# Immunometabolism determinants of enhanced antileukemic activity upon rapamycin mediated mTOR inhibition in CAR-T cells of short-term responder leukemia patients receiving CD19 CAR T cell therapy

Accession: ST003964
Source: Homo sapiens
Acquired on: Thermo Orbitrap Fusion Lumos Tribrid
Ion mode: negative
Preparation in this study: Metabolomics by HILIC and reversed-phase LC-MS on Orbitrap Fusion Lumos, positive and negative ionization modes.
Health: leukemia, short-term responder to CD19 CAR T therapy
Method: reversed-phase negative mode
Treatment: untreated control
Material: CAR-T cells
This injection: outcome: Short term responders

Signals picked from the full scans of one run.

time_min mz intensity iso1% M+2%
15.67 114.9341 7.2e5 - -
15.67 157.0506 4.9e5 - -
15.67 131.0350 4.8e5 - -
15.67 136.8917 4.7e5 - -
15.67 439.3794 4.1e5 - -
15.67 245.1030 4.0e5 - -
15.67 143.0714 3.6e5 - -
15.67 429.1947 3.5e5 - -
15.67 201.0769 2.7e5 - -
15.67 508.4814 2.6e5 - -
15.67 273.0978 2.5e5 - -
15.69 329.1607 1.8e5 - -
15.70 589.0122 2.3e5 - -
15.71 455.3744 5.2e5 - -
15.71 509.0437 3.1e5 - -
15.71 395.0332 2.8e5 - -
15.71 537.0380 2.6e5 - -
15.71 571.0020 2.6e5 - -
15.71 587.0357 2.3e5 - -
15.72 460.9871 2.3e5 - -
15.72 443.0338 2.3e5 - -
15.72 297.0169 2.2e5 - -
15.73 205.0093 4.5e5 - -
15.73 643.0402 3.1e5 - -
15.73 697.0469 2.7e5 - -
15.73 433.0299 2.4e5 - -
15.73 603.0086 2.4e5 - -
15.73 341.0224 2.4e5 - -
15.73 625.0498 2.1e5 - -
15.74 437.3639 2.6e5 - -
15.74 224.9979 2.5e5 - -
15.74 575.0533 2.2e5 - -
15.74 503.0344 2.1e5 - -
15.75 299.2593 3.5e5 - -
15.76 506.9895 2.2e5 - -
15.76 407.0335 2.1e5 - -
15.76 541.0505 2.1e5 - -
15.77 693.0361 3.9e5 - -
15.77 255.0261 3.5e5 - -
15.77 313.0787 3.3e5 - -
15.78 743.0328 3.0e5 - -
15.78 523.0401 2.6e5 - -
15.78 165.0409 2.5e5 - -
15.78 406.0204 2.1e5 - -
15.78 327.0254 2.1e5 - -
15.78 309.0163 2.0e5 - -
15.78 330.9825 2.0e5 - -
15.78 675.0457 3.1e5 - -
15.78 427.0403 2.4e5 - -
15.78 657.0196 2.2e5 - -
15.79 300.9389 5.3e5 - -
15.79 425.3640 4.9e5 - -
15.79 285.0164 2.7e5 - -
15.79 295.0188 2.2e5 - -
15.79 575.0347 2.1e5 - -
15.79 757.0469 2.0e5 - -
15.80 132.9914 2.5e5 - -
15.80 509.4576 2.3e5 - -
15.80 593.0248 2.3e5 - -
15.80 581.0445 2.1e5 - -
15.80 187.0976 1.8e5 - -
15.82 257.1031 2.2e5 - -
15.83 299.9463 5.0e5 - -
15.83 116.9957 2.2e5 - -
15.83 537.0381 2.1e5 - -
15.84 229.0094 3.2e5 - -
15.84 665.0417 3.2e5 - -
15.84 573.0376 2.4e5 - -
15.84 603.0093 2.4e5 - -
15.84 521.0439 2.1e5 - -
15.84 339.0257 2.0e5 - -
15.86 661.0304 3.9e5 - -
15.86 349.0294 2.2e5 - -
15.87 609.0384 2.8e5 - -
15.90 683.0320 3.5e5 - -
15.90 547.0582 2.9e5 - -
15.90 605.0265 2.7e5 - -
15.90 545.0432 2.6e5 - -
15.90 575.0350 2.6e5 - -
15.90 173.0819 2.5e5 - -
15.90 597.0555 2.4e5 - -
15.90 392.0049 2.1e5 - -
15.90 297.0169 1.9e5 - -
15.91 128.9285 2.6e5 - -
15.91 165.0409 2.3e5 - -
15.91 541.0505 2.2e5 - -
15.92 197.0031 3.2e5 - -
15.93 191.0136 3.3e5 - -
15.93 571.0409 2.7e5 - -
15.93 315.0270 1.9e5 - -
15.94 525.0371 2.8e5 - -
15.94 224.9973 2.8e5 - -
15.94 599.0354 2.5e5 - -
15.94 421.0299 2.5e5 - -
15.94 575.0532 2.4e5 - -
15.95 305.0230 5.6e5 - -
15.95 579.5360 3.8e5 - -
15.95 277.0098 2.9e5 - -
15.95 493.0493 2.8e5 - -
15.95 733.0290 2.8e5 - -
15.95 309.0162 2.6e5 - -
15.95 494.9903 2.5e5 - -
15.95 185.0030 2.4e5 - -
15.95 327.0253 2.3e5 - -
15.95 441.0367 2.2e5 - -
15.96 451.3797 3.8e5 - -
15.96 725.0417 2.8e5 - -
15.96 665.0059 2.2e5 - -
15.97 102.9320 2.6e5 - -
15.99 579.0085 2.7e5 - -
15.99 443.0336 2.1e5 - -
16.00 617.0251 3.9e5 - -
16.00 355.1582 3.8e5 - -
16.00 484.9869 2.5e5 - -
16.00 531.0469 2.1e5 - -
16.01 273.0165 7.1e5 - -
16.01 133.9236 7.0e5 - -
16.01 142.9290 5.3e5 - -
16.01 113.9262 4.6e5 - -
16.01 218.9884 4.5e5 - -
16.01 127.0012 3.9e5 - -
16.01 146.9219 3.1e5 - -
16.01 450.9840 2.5e5 - -
16.01 591.0482 2.5e5 - -
16.01 587.0359 2.3e5 - -
16.01 625.0125 2.2e5 - -
16.01 460.9872 2.2e5 - -
16.02 565.0486 4.6e5 - -
16.02 186.9988 4.0e5 - -
16.02 173.0031 3.4e5 - -
16.02 130.9290 3.1e5 - -
16.02 665.0057 2.7e5 - -
16.02 423.0273 2.5e5 - -
16.02 117.9190 2.4e5 - -
16.03 295.0188 2.3e5 - -
16.03 495.0458 2.2e5 - -
16.04 223.0199 4.3e5 - -
16.04 257.0044 3.6e5 - -
16.04 363.0265 3.5e5 - -
16.04 605.0265 3.1e5 - -
16.04 313.2387 3.0e5 - -
16.04 599.0150 2.8e5 - -
16.04 439.3796 2.5e5 - -
16.05 176.9979 5.9e5 - -
16.05 265.0102 3.3e5 - -
16.05 613.0315 2.6e5 - -
16.05 261.0158 2.1e5 - -
16.06 201.0769 2.3e5 - -
16.07 341.0222 2.4e5 - -
16.07 466.0214 1.8e5 - -
16.08 250.9948 4.3e5 - -
16.08 185.0030 2.6e5 - -
16.08 593.0251 2.1e5 - -
16.09 651.0265 4.1e5 - -
16.09 245.0034 3.3e5 - -
16.11 238.9947 3.8e5 - -
16.11 159.0074 3.6e5 - -
16.11 221.0041 3.1e5 - -
16.11 233.0042 2.9e5 - -
16.11 571.0216 2.7e5 - -
16.11 571.0410 2.6e5 - -
16.11 537.0384 2.5e5 - -
16.11 287.0323 2.2e5 - -
16.12 551.0330 6.4e5 - -
16.12 337.0293 5.7e5 - -
16.12 583.0394 5.2e5 - -
16.12 406.0203 3.3e5 - -
16.12 747.0441 3.2e5 - -
16.12 307.0189 3.1e5 - -
16.12 349.0294 2.6e5 - -
16.12 441.0367 2.5e5 - -
16.12 536.9991 2.3e5 - -
16.12 243.0060 2.3e5 - -
16.12 632.9987 2.2e5 - -
16.13 254.9865 7.0e5 - -
16.13 465.0546 2.9e5 - -
16.13 142.9926 2.6e5 - -
16.13 521.0437 2.4e5 - -
16.14 209.0040 7.1e5 - -
16.14 575.0152 5.1e5 - -
16.14 152.9969 5.0e5 - -
16.14 581.0445 2.7e5 - -
16.14 635.0162 2.6e5 - -
16.14 327.0253 2.3e5 - -
16.16 647.0149 4.3e5 - -
16.16 270.9812 3.7e5 - -
16.16 331.0203 3.3e5 - -
16.16 609.0178 3.2e5 - -
16.16 306.9825 3.1e5 - -
16.16 761.0234 3.0e5 - -
16.16 715.0379 3.0e5 - -
16.16 531.0465 2.5e5 - -
16.16 671.0347 2.5e5 - -
16.16 562.9953 2.4e5 - -
16.17 629.0244 4.5e5 - -
16.17 200.9980 2.6e5 - -
16.17 334.9770 2.2e5 - -
16.18 188.9979 4.3e5 - -
16.18 575.0350 2.7e5 - -
16.19 729.0181 3.4e5 - -
16.19 421.0297 2.5e5 - -
16.19 509.4209 2.3e5 - -
16.19 667.0226 2.2e5 - -
16.19 295.0188 2.0e5 - -
16.21 216.9894 2.1e5 - -
16.23 757.0465 2.3e5 - -
16.25 246.9819 1.9e5 - -
16.26 472.9867 2.2e5 - -
16.26 382.9781 2.0e5 - -
16.30 609.0175 3.1e5 - -
16.30 765.0344 2.1e5 - -
16.31 136.8917 2.4e5 - -
16.31 541.0505 2.1e5 - -
16.32 338.9885 6.8e5 - -
16.32 632.9987 2.6e5 - -
16.32 503.0344 2.5e5 - -
16.32 423.0268 2.5e5 - -
16.33 258.9812 4.4e5 - -
16.33 715.0368 3.0e5 - -
16.33 245.1030 3.0e5 - -
16.33 665.0409 2.3e5 - -
16.34 457.2264 5.4e5 - -
16.34 589.0314 3.9e5 - -
16.34 559.0409 3.9e5 - -
16.34 591.5721 3.6e5 - -
16.34 625.0120 3.1e5 - -
16.34 697.0115 3.1e5 - -
16.34 675.0449 2.9e5 - -
16.34 593.0250 2.6e5 - -
16.34 595.0016 2.5e5 - -
16.34 164.9969 2.5e5 - -
16.34 525.0370 2.5e5 - -
16.34 508.9864 2.2e5 - -
16.34 552.9925 2.2e5 - -
16.35 619.0206 4.7e5 - -
16.35 579.0085 3.9e5 - -
16.35 701.0228 3.7e5 - -
16.35 253.0103 2.9e5 - -
16.35 208.9843 2.8e5 - -
16.36 165.0409 4.3e5 - -
16.37 313.0786 4.6e5 - -
16.37 655.1592 4.4e5 - -
16.37 599.0151 2.9e5 - -
16.37 571.0218 2.8e5 - -
16.37 239.0596 2.6e5 - -
16.38 747.0433 2.3e5 - -
16.39 441.0366 2.2e5 - -
16.40 551.0152 3.8e5 - -
16.40 665.0053 2.9e5 - -
16.40 639.0283 2.8e5 - -
16.40 481.4258 2.4e5 - -
16.41 589.0122 2.9e5 - -
16.42 395.0326 2.3e5 - -
16.42 687.0068 2.2e5 - -
16.42 515.0334 2.2e5 - -
16.44 309.1742 5.2e5 - -
16.44 438.9837 2.4e5 - -
16.45 238.0721 3.0e5 - -
16.46 611.0139 2.1e5 - -
16.47 328.9857 4.0e5 - -
16.48 190.9937 4.0e5 - -
16.48 243.0061 2.0e5 - -
16.49 538.9962 3.7e5 - -
16.49 497.4210 2.9e5 - -
16.49 591.0279 2.9e5 - -
16.50 635.0153 2.7e5 - -
16.51 266.9867 6.3e5 - -
16.51 765.0342 2.9e5 - -
16.52 645.0195 3.1e5 - -
16.52 486.9833 2.7e5 - -
16.52 330.9824 2.6e5 - -
16.53 482.9900 3.7e5 - -
16.54 298.9939 7.1e5 - -
16.54 194.9884 4.8e5 - -
16.55 479.0150 6.7e5 - -
16.55 144.9918 6.7e5 - -
16.55 290.9877 6.5e5 - -
16.55 523.0018 6.3e5 - -
16.55 348.9920 6.0e5 - -
16.55 192.9894 3.9e5 - -
16.55 356.9792 3.9e5 - -
16.55 256.9853 3.6e5 - -
16.55 417.0364 3.6e5 - -
16.55 593.0055 3.2e5 - -
16.55 701.0223 3.2e5 - -
16.55 632.9987 2.6e5 - -
16.55 503.0342 2.4e5 - -
16.56 286.9760 6.9e5 - -
16.56 377.0042 6.7e5 - -
16.56 314.9882 5.9e5 - -
16.56 278.9874 5.3e5 - -
16.56 422.9905 4.5e5 - -
16.56 571.0023 3.7e5 - -
16.56 484.9868 3.6e5 - -
16.56 128.9968 3.2e5 - -
16.56 178.9934 3.2e5 - -
16.56 253.0103 2.6e5 - -
16.56 525.0553 2.3e5 - -
16.57 583.0017 4.2e5 - -
16.57 216.9895 2.2e5 - -
16.58 170.9875 6.7e5 - -
16.58 146.9875 4.2e5 - -
16.58 340.2032 3.9e5 - -
16.58 424.0111 3.1e5 - -
16.58 162.9825 2.9e5 - -
16.58 621.5824 2.9e5 - -
16.58 583.0209 2.8e5 - -
16.58 375.0258 2.5e5 - -
16.58 565.0312 2.4e5 - -
16.59 535.0214 6.6e5 - -
16.59 476.9997 5.3e5 - -
16.59 548.9994 4.7e5 - -
16.59 572.9984 4.0e5 - -
16.59 467.4104 3.4e5 - -
16.59 508.9864 3.1e5 - -
16.59 320.9800 2.8e5 - -
16.59 113.9263 2.3e5 - -
16.59 361.1664 2.1e5 - -
16.60 396.9927 6.7e5 - -
16.60 525.0184 6.5e5 - -
16.60 226.9947 6.3e5 - -
16.60 360.9919 6.0e5 - -
16.60 541.0127 5.2e5 - -
16.60 366.9833 5.0e5 - -
16.60 611.0339 4.9e5 - -
16.60 304.9852 4.7e5 - -
16.60 516.9931 4.4e5 - -
16.60 297.1531 4.1e5 - -
16.60 514.9961 4.0e5 - -
16.60 448.9868 4.0e5 - -
16.60 627.0290 3.5e5 - -
16.60 559.0025 3.5e5 - -
16.60 733.0281 3.0e5 - -
16.60 625.0119 2.7e5 - -
16.61 495.0084 7.3e5 - -
16.61 432.9935 7.3e5 - -
16.61 531.0089 7.3e5 - -
16.61 565.0113 7.2e5 - -
16.61 495.0280 6.9e5 - -
16.61 345.0156 6.6e5 - -
16.61 292.9851 6.4e5 - -
16.61 392.9985 6.2e5 - -
16.61 387.0073 6.1e5 - -
16.61 488.9993 6.0e5 - -
16.61 555.0079 5.6e5 - -
16.61 487.0023 5.6e5 - -
16.61 573.0191 5.3e5 - -
16.61 458.9898 5.2e5 - -
16.61 310.9946 5.2e5 - -
16.61 545.0052 4.6e5 - -
16.61 282.9811 4.5e5 - -
16.61 613.0123 4.3e5 - -
16.61 607.0219 4.0e5 - -
16.61 605.0050 3.9e5 - -
16.61 244.9850 3.8e5 - -
16.61 599.0349 3.8e5 - -
16.61 557.0056 3.6e5 - -
16.61 536.9993 3.3e5 - -
16.61 496.9869 3.2e5 - -
16.61 525.0371 3.0e5 - -
16.61 697.0113 2.9e5 - -
16.61 236.9792 2.6e5 - -
16.62 428.9995 7.5e5 - -
16.62 352.9865 7.0e5 - -
16.62 563.0151 6.5e5 - -
16.62 388.9859 4.6e5 - -
16.62 539.0153 4.4e5 - -
16.62 555.0285 4.3e5 - -
16.62 581.0057 4.1e5 - -
16.62 364.9860 4.0e5 - -
16.62 412.9872 3.3e5 - -
16.62 450.9841 3.2e5 - -
16.62 504.9929 3.0e5 - -
16.63 545.0249 6.2e5 - -
16.63 400.9875 4.7e5 - -
16.63 180.9894 3.1e5 - -
16.63 639.0286 2.7e5 - -
16.64 527.0343 5.1e5 - -
16.64 130.9926 4.7e5 - -
16.64 519.0085 4.5e5 - -
16.64 492.9931 3.4e5 - -
16.64 433.0296 3.1e5 - -
16.64 421.0295 3.0e5 - -
16.64 438.9839 2.9e5 - -
16.64 416.9809 2.8e5 - -
16.65 511.0024 6.2e5 - -
16.65 312.9913 6.1e5 - -
16.65 456.9932 6.1e5 - -
16.65 372.9916 5.9e5 - -
16.65 595.0222 5.5e5 - -
16.65 424.9872 4.6e5 - -
16.65 402.9843 4.0e5 - -
16.65 577.0114 4.0e5 - -
16.65 603.0091 3.6e5 - -
16.65 505.0314 3.5e5 - -
16.65 533.0244 3.5e5 - -
16.65 368.9808 3.4e5 - -
16.65 142.9926 3.1e5 - -
16.65 378.9833 3.1e5 - -
16.65 591.0279 2.8e5 - -
